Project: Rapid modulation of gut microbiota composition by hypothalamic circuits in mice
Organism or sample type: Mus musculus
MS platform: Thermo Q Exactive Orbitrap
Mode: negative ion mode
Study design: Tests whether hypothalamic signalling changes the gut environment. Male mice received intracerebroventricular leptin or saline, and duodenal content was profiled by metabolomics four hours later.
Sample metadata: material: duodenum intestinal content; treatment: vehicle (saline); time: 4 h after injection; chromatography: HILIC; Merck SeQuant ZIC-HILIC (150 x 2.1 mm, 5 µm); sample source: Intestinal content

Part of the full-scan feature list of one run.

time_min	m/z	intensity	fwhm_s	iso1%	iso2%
9.06	328.1878	1.1e5	26	-	-
9.12	484.2771	8.5e5	13	-	-
9.12	272.1613	7.6e5	23	16	-
9.12	308.1382	7.5e5	23	-	-
9.12	348.1601	7.3e5	10	-	-
9.12	384.1367	7.0e5	10	-	-
9.12	538.3139	5.6e5	16	-	-
9.12	514.2844	4.6e5	52	34	-
9.12	301.0960	3.8e5	10	-	-
9.12	552.2849	3.5e5	10	-	-
9.12	288.9750	2.8e5	23	-	-
9.12	310.1352	2.3e5	26	-	-
9.12	135.0323	2.2e5	36	-	-
9.12	217.1192	1.1e5	19	-	-
9.17	154.0587	4.6e5	13	-	-
9.17	407.2067	3.4e5	16	-	-
9.17	502.2695	2.9e5	16	-	-
9.17	225.0081	1.5e5	29	-	-
9.17	409.2039	9.3e4	16	-	-
9.17	350.1100	8.8e4	32	-	-
9.17	136.8929	6.9e4	23	-	-
9.22	215.0214	7.5e5	16	-	-
9.22	74.9404	4.7e5	16	-	-
9.22	108.9211	4.5e5	16	-	-
9.22	106.9239	4.4e5	16	-	-
9.22	275.0535	3.0e5	48	-	-
9.22	356.9830	2.7e5	13	-	-
9.22	309.1124	2.6e5	10	-	-
9.22	329.4829	2.6e5	16	-	-
9.22	328.4838	2.3e5	13	-	-
9.22	293.0100	1.7e5	13	-	-
9.22	153.8698	1.4e5	39	-	-
9.22	277.0508	1.0e5	42	-	-
9.22	176.9533	9.6e4	13	-	-
9.22	155.8669	9.6e4	39	-	-
9.22	90.9910	6.5e4	68	-	-
9.28	144.9711	9.6e5	16	-	-
9.28	248.9794	7.4e5	13	-	-
9.28	123.9506	6.9e5	16	-	-
9.28	462.9889	6.3e5	13	-	-
